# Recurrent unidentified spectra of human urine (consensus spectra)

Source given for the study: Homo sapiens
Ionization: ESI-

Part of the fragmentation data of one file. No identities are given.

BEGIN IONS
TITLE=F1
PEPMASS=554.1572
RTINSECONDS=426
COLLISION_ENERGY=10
508.1503 100
554.1567 24
END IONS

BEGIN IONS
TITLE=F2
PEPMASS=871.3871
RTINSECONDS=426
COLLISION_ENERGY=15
113.0240 2
424.1979 100
871.3855 1
END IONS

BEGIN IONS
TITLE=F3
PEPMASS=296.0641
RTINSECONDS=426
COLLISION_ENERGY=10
101.0065 16
119.0170 30
128.0348 1
156.8947 1
164.9171 1
167.0206 3
250.0096 4
251.8744 1
251.9644 1
267.9733 2
278.0052 4
296.0633 100
END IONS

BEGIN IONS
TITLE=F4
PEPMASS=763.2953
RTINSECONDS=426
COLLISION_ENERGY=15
113.0243 2
175.0244 3
335.0388 1
338.0883 83
424.1978 100
END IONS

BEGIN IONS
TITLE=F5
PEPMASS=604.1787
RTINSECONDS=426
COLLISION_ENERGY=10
96.9588 3
261.0874 40
262.0903 3
279.0979 100
280.1014 10
324.0719 54
325.0751 6
343.0665 3
346.0545 2
END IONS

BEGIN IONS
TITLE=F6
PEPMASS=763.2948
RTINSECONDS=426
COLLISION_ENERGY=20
113.0243 15
137.0241 2
175.0248 12
335.0381 3
338.0883 68
424.1979 100
END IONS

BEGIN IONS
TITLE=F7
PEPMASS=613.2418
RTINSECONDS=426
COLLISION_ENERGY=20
113.0243 2
144.0453 8
175.0247 1
188.0353 100
424.1979 49
END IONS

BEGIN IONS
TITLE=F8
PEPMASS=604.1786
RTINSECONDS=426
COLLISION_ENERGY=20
96.9587 8
164.0702 4
244.0605 3
260.8722 5
261.0870 100
262.0905 10
279.0974 27
280.1009 4
324.0715 45
325.0755 4
346.0539 5
365.0484 3
END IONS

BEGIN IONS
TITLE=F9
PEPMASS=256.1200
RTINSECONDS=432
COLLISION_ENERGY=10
256.0294 1
256.1192 100
END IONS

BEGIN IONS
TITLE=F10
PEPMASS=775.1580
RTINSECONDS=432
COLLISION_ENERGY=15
574.1147 100
596.0966 4
END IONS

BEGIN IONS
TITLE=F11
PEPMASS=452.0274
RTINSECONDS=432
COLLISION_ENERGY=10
96.9594 2
204.9807 9
224.0560 100
225.0595 10
226.0610 3
227.1032 2
452.0267 91
END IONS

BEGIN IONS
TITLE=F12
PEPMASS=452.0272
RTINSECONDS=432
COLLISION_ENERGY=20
96.9591 2
100.0030 13
123.0440 1
204.9804 19
224.0556 100
225.0592 9
226.0606 1
452.0259 1
END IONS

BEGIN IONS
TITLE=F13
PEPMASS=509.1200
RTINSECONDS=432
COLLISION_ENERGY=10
308.0093 2
308.0779 5
329.9476 1
330.0598 61
441.0619 11
463.0442 1
509.1179 100
END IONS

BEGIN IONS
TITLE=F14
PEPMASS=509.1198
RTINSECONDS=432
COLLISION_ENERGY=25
85.0293 1
95.0137 1
113.0243 9
133.0141 2
174.0560 7
175.0247 3
178.0509 4
262.0036 3
270.0386 2
308.0100 2
308.0778 36
330.0598 100
395.0563 4
441.0618 4
END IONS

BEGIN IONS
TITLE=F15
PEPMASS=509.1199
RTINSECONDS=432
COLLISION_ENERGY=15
178.0510 1
308.0096 2
308.0779 15
330.0598 100
441.0620 7
509.1180 23
END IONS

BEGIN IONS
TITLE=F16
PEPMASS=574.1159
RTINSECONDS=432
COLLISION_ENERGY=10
395.0564 1
574.1143 100
END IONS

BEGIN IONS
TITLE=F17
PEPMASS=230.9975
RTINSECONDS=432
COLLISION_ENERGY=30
151.0400 100
230.9972 1
END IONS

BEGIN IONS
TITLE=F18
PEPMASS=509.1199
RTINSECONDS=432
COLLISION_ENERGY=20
113.0243 2
174.0560 1
175.0247 1
178.0510 2
308.0098 2
308.0778 27
330.0598 100
441.0620 5
509.1180 3
END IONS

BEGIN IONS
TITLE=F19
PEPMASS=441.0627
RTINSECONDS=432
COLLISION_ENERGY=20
178.0505 5
260.9731 2
262.0032 27
351.0662 1
395.0560 100
396.0593 6
413.0667 1
441.0616 41
END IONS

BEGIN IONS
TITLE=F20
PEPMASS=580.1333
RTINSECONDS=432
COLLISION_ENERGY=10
178.0505 3
379.0910 100
380.0942 5
401.0735 9
580.1313 29
END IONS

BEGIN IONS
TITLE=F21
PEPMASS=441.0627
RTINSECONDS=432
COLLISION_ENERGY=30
113.0239 1
134.0606 3
178.0505 16
234.0082 18
236.0239 5
243.0086 5
257.9885 1
262.0032 54
263.0066 2
317.0090 5
324.0554 3
351.0662 29
352.0697 2
377.0456 3
395.0560 100
396.0593 6
413.0669 1
441.0617 1
END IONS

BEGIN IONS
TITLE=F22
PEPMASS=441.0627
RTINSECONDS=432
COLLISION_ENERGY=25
113.0238 1
178.0505 8
234.0082 3
260.9730 1
262.0032 36
263.0065 1
317.0090 1
351.0662 7
395.0559 100
396.0593 7
413.0667 1
441.0616 7
END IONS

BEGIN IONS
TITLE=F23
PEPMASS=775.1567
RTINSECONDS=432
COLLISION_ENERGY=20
178.0501 1
395.0556 14
417.0375 1
574.1140 100
575.1170 4
596.0956 3
END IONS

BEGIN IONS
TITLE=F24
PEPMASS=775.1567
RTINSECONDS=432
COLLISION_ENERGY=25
178.0502 6
395.0556 100
396.0586 2
413.0663 1
417.0376 3
574.1140 85
575.1167 4
596.0944 1
END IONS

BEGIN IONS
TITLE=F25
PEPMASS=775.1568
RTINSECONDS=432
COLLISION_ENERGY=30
178.0502 6
234.0078 2
351.0658 4
395.0556 100
396.0587 3
413.0664 2
417.0376 1
574.1140 15
END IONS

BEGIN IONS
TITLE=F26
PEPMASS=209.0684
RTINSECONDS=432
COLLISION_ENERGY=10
209.0680 100
END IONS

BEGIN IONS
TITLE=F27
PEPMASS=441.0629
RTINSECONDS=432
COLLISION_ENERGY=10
260.9732 1
261.9756 1
262.0030 1
395.0561 5
441.0617 100
END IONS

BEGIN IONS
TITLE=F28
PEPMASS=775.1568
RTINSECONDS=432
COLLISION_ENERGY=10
574.1142 100
575.1173 4
596.0960 3
775.1544 34
END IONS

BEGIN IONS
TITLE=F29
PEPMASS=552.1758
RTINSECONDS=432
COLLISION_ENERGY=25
87.0070 1
96.9586 100
193.0337 1
204.9796 2
324.0710 3
454.2074 10
455.2106 2
END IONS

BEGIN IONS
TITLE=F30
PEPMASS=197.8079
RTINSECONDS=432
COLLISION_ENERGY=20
98.0243 1
116.9281 2
126.0556 1
152.8947 3
154.0870 2
160.8418 26
161.8422 2
162.8388 70
163.8391 1
180.0120 1
197.8077 100
END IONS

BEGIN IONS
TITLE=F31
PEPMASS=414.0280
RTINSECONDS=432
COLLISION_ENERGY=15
113.0242 1
160.0402 1
178.0509 1
233.9707 5
234.9681 12
235.0724 1
235.9659 1
252.9792 2
261.9770 5
262.9805 5
263.9724 2
326.0473 4
370.0371 15
396.0596 1
414.0272 100
END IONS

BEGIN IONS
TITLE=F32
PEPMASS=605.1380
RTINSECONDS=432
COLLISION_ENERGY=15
113.0241 2
175.0243 2
303.0725 12
429.1039 52
605.1361 100
END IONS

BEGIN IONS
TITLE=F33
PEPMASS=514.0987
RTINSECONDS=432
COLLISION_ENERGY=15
113.0242 6
137.0243 8
175.0247 13
178.0508 2
219.0274 7
231.0276 2
233.0068 3
273.0384 3
275.0177 2
313.0571 4
335.0387 100
338.0650 1
376.0650 1
514.0958 1
END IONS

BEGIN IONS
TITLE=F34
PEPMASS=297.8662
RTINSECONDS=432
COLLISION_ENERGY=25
96.9594 2
127.0503 1
145.0611 3
160.8414 100
161.8417 1
176.9799 4
182.9379 1
184.9517 1
253.9894 1
262.8963 1
272.0002 1
279.0854 2
297.8657 1
END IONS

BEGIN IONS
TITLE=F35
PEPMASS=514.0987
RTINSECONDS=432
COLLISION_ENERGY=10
113.0242 1
137.0242 1
175.0248 4
219.0275 2
313.0569 3
335.0387 100
376.0649 1
514.0972 14
END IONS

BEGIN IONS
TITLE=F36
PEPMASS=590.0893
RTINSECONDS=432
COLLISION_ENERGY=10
410.0193 2
411.0285 100
412.0317 1
590.0868 9
END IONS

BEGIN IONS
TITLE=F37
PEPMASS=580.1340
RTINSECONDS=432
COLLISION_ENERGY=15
178.0509 5
379.0914 100
401.0738 20
580.1324 6
END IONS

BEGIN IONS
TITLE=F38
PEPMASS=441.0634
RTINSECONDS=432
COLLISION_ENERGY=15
178.0510 1
262.0036 10
395.0564 43
396.0598 1
413.0672 1
441.0620 100
END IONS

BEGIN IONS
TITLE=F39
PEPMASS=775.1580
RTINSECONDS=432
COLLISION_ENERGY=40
134.0611 5
178.0509 15
234.0086 31
236.0243 4
243.0090 13
291.0304 1
317.0095 10
323.0717 2
324.0557 6
325.0872 3
351.0666 48
377.0459 6
395.0564 100
413.0675 1
417.0384 1
END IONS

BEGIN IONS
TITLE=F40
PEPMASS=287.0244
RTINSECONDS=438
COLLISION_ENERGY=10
207.0664 1
287.0234 100
END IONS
